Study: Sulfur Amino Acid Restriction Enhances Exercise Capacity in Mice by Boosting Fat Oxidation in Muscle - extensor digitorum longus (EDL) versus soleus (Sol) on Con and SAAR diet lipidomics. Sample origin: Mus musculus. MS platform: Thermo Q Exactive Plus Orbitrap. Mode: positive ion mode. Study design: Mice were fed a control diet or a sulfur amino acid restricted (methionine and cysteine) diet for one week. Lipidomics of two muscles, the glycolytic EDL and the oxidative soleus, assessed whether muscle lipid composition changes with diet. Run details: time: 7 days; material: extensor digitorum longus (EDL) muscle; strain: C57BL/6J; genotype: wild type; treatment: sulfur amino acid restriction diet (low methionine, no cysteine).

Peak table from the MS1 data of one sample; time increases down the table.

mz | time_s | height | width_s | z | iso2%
574.395 | 422 | 4.8e5 | 47 | - | -
414.227 | 422 | 4.8e5 | 7 | - | -
474.342 | 423 | 7.6e5 | 47 | - | -
544.385 | 423 | 5.1e5 | 67 | - | -
468.368 | 423 | 4.3e5 | 80 | - | -
870.470 | 423 | 4.3e5 | 28 | - | -
762.463 | 423 | 3.9e5 | 38 | - | -
355.248 | 423 | 3.9e5 | 22 | - | -
852.495 | 423 | 3.7e5 | 33 | - | -
676.427 | 423 | 3.3e5 | 14 | - | -
588.411 | 423 | 3.1e5 | 45 | - | -
562.395 | 423 | 2.6e5 | 7 | - | -
942.527 | 423 | 2.6e5 | 18 | - | -
320.207 | 424 | 1.6e6 | 8 | - | -
458.181 | 424 | 1.0e6 | 18 | 1 | -
732.547 | 424 | 6.5e5 | 13 | 1 | -
369.263 | 424 | 4.5e5 | 22 | - | -
558.400 | 424 | 4.3e5 | 64 | - | -
388.305 | 424 | 4.0e5 | 28 | - | -
259.133 | 424 | 3.9e5 | 6 | - | -
570.400 | 424 | 3.4e5 | 42 | - | -
674.447 | 424 | 2.7e5 | 46 | - | -
514.301 | 424 | 2.7e5 | 7 | - | -
628.406 | 424 | 2.5e5 | 14 | - | -
375.206 | 426 | 1.4e6 | 8 | - | -
253.195 | 426 | 6.2e5 | 11 | - | -
441.154 | 426 | 2.7e5 | 10 | - | -
346.259 | 426 | 2.4e5 | 14 | - | -
271.205 | 427 | 1.7e6 | 78 | 1 | -
389.186 | 427 | 1.1e6 | 8 | - | -
271.169 | 427 | 9.9e5 | 11 | - | -
477.335 | 427 | 8.5e5 | 63 | - | -
292.235 | 427 | 4.9e5 | 11 | - | -
267.122 | 427 | 3.8e5 | 8 | - | -
304.284 | 427 | 3.2e5 | 14 | - | -
363.252 | 427 | 2.8e5 | 10 | - | -
394.295 | 427 | 2.7e5 | 13 | - | -
322.237 | 429 | 1.7e6 | 10 | 1 | -
281.174 | 429 | 9.8e5 | 15 | - | -
300.203 | 429 | 6.1e5 | 17 | - | -
496.312 | 429 | 4.5e5 | 21 | - | -
497.236 | 429 | 3.8e5 | 15 | - | -
613.086 | 429 | 3.6e5 | 8 | - | -
381.164 | 429 | 3.3e5 | 8 | - | -
932.626 | 429 | 2.8e5 | 7 | - | -
415.325 | 429 | 2.5e5 | 13 | - | -
315.135 | 430 | 1.3e6 | 8 | - | -
396.347 | 430 | 1.3e6 | 8 | - | -
370.331 | 430 | 1.1e6 | 11 | 1 | -
570.379 | 430 | 7.8e5 | 6 | - | -
259.169 | 430 | 7.5e5 | 21 | - | -
790.588 | 430 | 7.1e5 | 13 | 1 | -
261.221 | 430 | 6.3e5 | 24 | - | -
342.300 | 430 | 6.1e5 | 10 | - | -
384.347 | 430 | 5.7e5 | 14 | - | -
685.340 | 430 | 2.8e5 | 8 | - | -
298.346 | 431 | 7.8e5 | 10 | - | -
642.771 | 431 | 3.3e5 | 8 | - | -
910.612 | 431 | 3.2e5 | 6 | - | -
398.362 | 431 | 3.0e5 | 6 | - | -
285.185 | 433 | 1.6e6 | 34 | 1 | -
267.174 | 433 | 1.6e6 | 10 | - | -
343.190 | 433 | 1.2e6 | 10 | - | -
305.211 | 433 | 1.0e6 | 81 | - | -
309.242 | 433 | 7.0e5 | 43 | - | -
888.599 | 433 | 3.6e5 | 11 | 2 | -
395.279 | 433 | 2.9e5 | 52 | - | -
363.206 | 434 | 7.6e5 | 8 | - | -
365.268 | 434 | 6.4e5 | 17 | - | -
512.395 | 434 | 4.1e5 | 64 | - | -
349.237 | 434 | 4.1e5 | 39 | - | -
800.547 | 434 | 3.0e5 | 8 | 2 | -
361.191 | 434 | 3.0e5 | 6 | - | -
614.426 | 434 | 2.7e5 | 45 | - | -
484.254 | 436 | 1.3e6 | 10 | 1 | -
283.169 | 436 | 1.2e6 | 11 | - | -
281.211 | 436 | 6.9e5 | 50 | - | -
384.253 | 436 | 5.5e5 | 6 | - | -
341.268 | 436 | 4.4e5 | 27 | - | -
845.075 | 436 | 3.6e5 | 11 | - | -
410.269 | 436 | 3.5e5 | 7 | - | -
357.203 | 436 | 3.5e5 | 49 | - | -
822.560 | 436 | 3.4e5 | 10 | 2 | -
558.421 | 436 | 3.3e5 | 7 | - | -
886.465 | 436 | 3.2e5 | 13 | - | -
866.585 | 436 | 3.1e5 | 8 | - | -
302.269 | 436 | 2.8e5 | 7 | - | -
736.448 | 436 | 2.5e5 | 17 | - | -
327.216 | 436 | 2.4e5 | 20 | - | -
307.227 | 437 | 1.3e6 | 40 | 1 | -
253.180 | 437 | 1.2e6 | 11 | - | -
259.205 | 437 | 4.2e5 | 98 | - | -
411.274 | 437 | 3.5e5 | 28 | - | -
575.362 | 437 | 3.2e5 | 20 | - | -
598.395 | 437 | 3.1e5 | 34 | - | -
393.262 | 437 | 2.6e5 | 52 | - | -
401.217 | 437 | 2.5e5 | 11 | - | -
344.279 | 437 | 2.5e5 | 11 | - | -
780.475 | 437 | 2.4e5 | 11 | - | -
626.375 | 437 | 2.4e5 | 13 | - | -
